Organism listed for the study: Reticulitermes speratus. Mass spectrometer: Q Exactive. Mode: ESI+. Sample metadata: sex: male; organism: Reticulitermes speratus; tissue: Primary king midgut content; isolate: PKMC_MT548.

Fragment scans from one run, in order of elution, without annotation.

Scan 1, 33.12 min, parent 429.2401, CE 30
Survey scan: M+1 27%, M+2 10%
strong (>30%): 91.5902 91.5964
medium (5-30%): 90.9776 193.4089 98.2518 118.9569 180.6544 82.7280 82.1716 184.5180 107.8260 142.5569 74.5447 97.7607 85.6640

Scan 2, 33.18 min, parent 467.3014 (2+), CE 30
strong (>30%): 89.0605 133.0863
medium (5-30%): 177.1122 87.0450 102.0682 80.0552 221.1389 91.5913 73.0291 155.0997 124.0814 149.1180 134.0896
weak (<5%): 131.0713 651.5428

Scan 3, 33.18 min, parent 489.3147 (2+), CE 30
strong (>30%): 89.0606 133.0864
medium (5-30%): 177.1125 102.0683 80.0556 124.0811 221.1387 87.0452 155.0996 149.1178 146.0945 328.2569 91.5904 283.1742 73.0655 327.2538 131.0699
weak (<5%): 85.3677 393.4366 107.0706 621.3270 301.3675

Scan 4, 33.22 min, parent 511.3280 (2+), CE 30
strong (>30%): 89.0607 133.0864 177.1126
medium (5-30%): 91.5917 87.0450 102.0679 494.4941 961.7797 312.9691 736.9798 465.2820 146.0959 346.3591 121.1183 80.0554 118.8731 156.5716 77.5686 75.4916 73.0934

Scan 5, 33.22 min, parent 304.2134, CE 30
strong (>30%): 111.1175
medium (5-30%): 69.0707 112.1207 199.1696

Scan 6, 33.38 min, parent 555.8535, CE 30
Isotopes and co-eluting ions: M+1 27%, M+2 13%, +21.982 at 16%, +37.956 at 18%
strong (>30%): 236.2386 237.2428 89.0601 133.0863 241.1130 349.9261 201.7856

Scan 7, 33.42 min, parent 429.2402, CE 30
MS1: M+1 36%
strong (>30%): 91.5903 91.5964 90.9773
medium (5-30%): 78.6866 58.6470 56.6248

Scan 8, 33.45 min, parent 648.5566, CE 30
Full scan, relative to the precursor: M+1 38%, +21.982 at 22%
strong (>30%): 357.2788 522.5241 523.5285
medium (5-30%): 358.2845 135.1172 93.0209 440.3268 75.0860 60.9826

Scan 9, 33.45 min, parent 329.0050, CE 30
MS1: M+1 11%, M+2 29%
strong (>30%): 98.9848
medium (5-30%): 184.9695 159.0421 174.9926
weak (<5%): 176.9901

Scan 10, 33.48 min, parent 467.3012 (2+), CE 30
strong (>30%): 89.0606 133.0863
medium (5-30%): 177.1122 102.0682 87.0450 124.0813 91.5946 155.0995 73.0291 80.0555 221.1386 149.1178 134.0894 199.1257
weak (<5%): 146.0941 131.0712 107.0710

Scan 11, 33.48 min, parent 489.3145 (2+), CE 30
strong (>30%): 89.0606 133.0865
medium (5-30%): 177.1127 87.0450 80.0554 124.0812 102.0683 149.1175 327.2525 91.5936 221.1384 73.0291 155.0994 73.0654
weak (<5%): 134.0895 90.0640 786.4462 290.3712 264.8686

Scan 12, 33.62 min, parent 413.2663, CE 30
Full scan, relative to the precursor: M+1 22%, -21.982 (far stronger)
strong (>30%): 269.0144 251.0040 226.9672 311.0605 413.2673
medium (5-30%): 255.0312 263.2319 162.8477 102.0746

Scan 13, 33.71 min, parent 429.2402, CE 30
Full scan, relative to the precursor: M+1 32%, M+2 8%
strong (>30%): 327.0776 293.2205 362.8555 55.0809 127.1531 51.0093 62.9558

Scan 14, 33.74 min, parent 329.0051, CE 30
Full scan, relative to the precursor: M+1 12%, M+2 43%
strong (>30%): 98.9848
medium (5-30%): 184.9697 159.0421 174.9926 176.9894
weak (<5%): 227.0170

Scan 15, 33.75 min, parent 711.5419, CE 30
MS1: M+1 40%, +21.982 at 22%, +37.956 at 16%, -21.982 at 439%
strong (>30%): 604.5236 586.5159 148.0137 605.5312 587.5187
medium (5-30%): 388.0392 430.0143 78.9224 189.8285 439.0146

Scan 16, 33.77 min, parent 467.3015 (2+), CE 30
strong (>30%): 89.0605 133.0863
medium (5-30%): 177.1128 87.0450 73.0292 91.5908 102.0682 155.0998 221.1382 149.1176 91.5967 134.0894
weak (<5%): 107.0712 131.0709 80.0554 124.0812

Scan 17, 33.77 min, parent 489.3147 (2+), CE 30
strong (>30%): 89.0605 133.0863 177.1121
medium (5-30%): 91.5904 102.0681 87.0448 80.0550 73.0293 327.2535 221.1391 155.0995 283.1763 149.1179 91.5968 612.7458 235.0723 110.1252
weak (<5%): 131.0711 741.4537 124.9099 391.9679 122.9252 124.0818 320.5431 107.0707 83.3662 146.0950

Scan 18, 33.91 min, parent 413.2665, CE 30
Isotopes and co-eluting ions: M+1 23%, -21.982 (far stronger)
strong (>30%): 251.0042 269.0139 226.9681 311.0610
medium (5-30%): 270.9390 52.0671

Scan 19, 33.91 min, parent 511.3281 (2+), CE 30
strong (>30%): 89.0605 133.0863
medium (5-30%): 91.5934 177.1128 124.0810 80.0552 134.0903 427.1255 87.0444 419.3669 294.2788 392.7173 76.6637

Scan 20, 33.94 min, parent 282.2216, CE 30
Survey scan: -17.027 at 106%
strong (>30%): 282.2220
medium (5-30%): 225.0426 57.0711 193.7794 152.0059 84.9206 58.0857
weak (<5%): 61.0649

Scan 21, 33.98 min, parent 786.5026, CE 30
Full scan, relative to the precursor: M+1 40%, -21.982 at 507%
strong (>30%): 184.0737 786.5052
medium (5-30%): 185.0774 167.9794 506.2631 185.9907 439.2221 441.2361 325.2112 86.0973
weak (<5%): 124.9378 463.2155

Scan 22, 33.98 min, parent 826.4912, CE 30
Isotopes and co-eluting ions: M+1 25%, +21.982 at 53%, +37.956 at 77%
strong (>30%): 473.1986 475.2145 455.1852 515.2469
medium (5-30%): 474.2018 319.1941 337.2027 516.2457 517.2552 432.1431 80.8850 153.8507 74.9741 72.9916

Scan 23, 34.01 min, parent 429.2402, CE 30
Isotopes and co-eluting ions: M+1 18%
strong (>30%): 91.5901 91.5958 327.0763 242.6324 297.7270 92.5831 109.7716 84.4871 77.6375

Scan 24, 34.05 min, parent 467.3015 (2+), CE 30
strong (>30%): 89.0606 133.0863
medium (5-30%): 177.1128 102.0682 87.0449 80.0553 73.0291 149.1179 124.0810 107.0709 91.5913 221.1390
weak (<5%): 155.0995 73.0655 131.0706

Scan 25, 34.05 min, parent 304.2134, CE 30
strong (>30%): 111.1174 69.0707
medium (5-30%): 112.1207 199.1696

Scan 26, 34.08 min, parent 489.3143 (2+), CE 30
strong (>30%): 89.0605 133.0861
medium (5-30%): 177.1127 87.0447 73.0291 327.2531 102.0683 124.0806 80.0550 134.0899 283.1780 149.1176 91.5946 107.0708 912.2962
weak (<5%): 759.3981 328.2551 78.9986

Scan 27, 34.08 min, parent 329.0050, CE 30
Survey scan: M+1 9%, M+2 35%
strong (>30%): 98.9848
medium (5-30%): 184.9699 174.9928 159.0420

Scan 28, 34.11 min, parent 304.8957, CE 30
strong (>30%): 111.1174
medium (5-30%): 69.0707 112.1207 199.1696

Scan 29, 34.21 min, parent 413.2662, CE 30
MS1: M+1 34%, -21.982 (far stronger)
strong (>30%): 251.0029 269.0135 413.2665 311.0612
medium (5-30%): 301.1415

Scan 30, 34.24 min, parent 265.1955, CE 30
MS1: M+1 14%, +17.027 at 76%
strong (>30%): 84.9604 97.0082 163.0280 127.0732 139.0729
medium (5-30%): 102.9709 205.0753 139.0554 145.0175 181.0387 149.0240 87.0448 59.0499 78.9978 181.1004 112.8959
weak (<5%): 90.9773
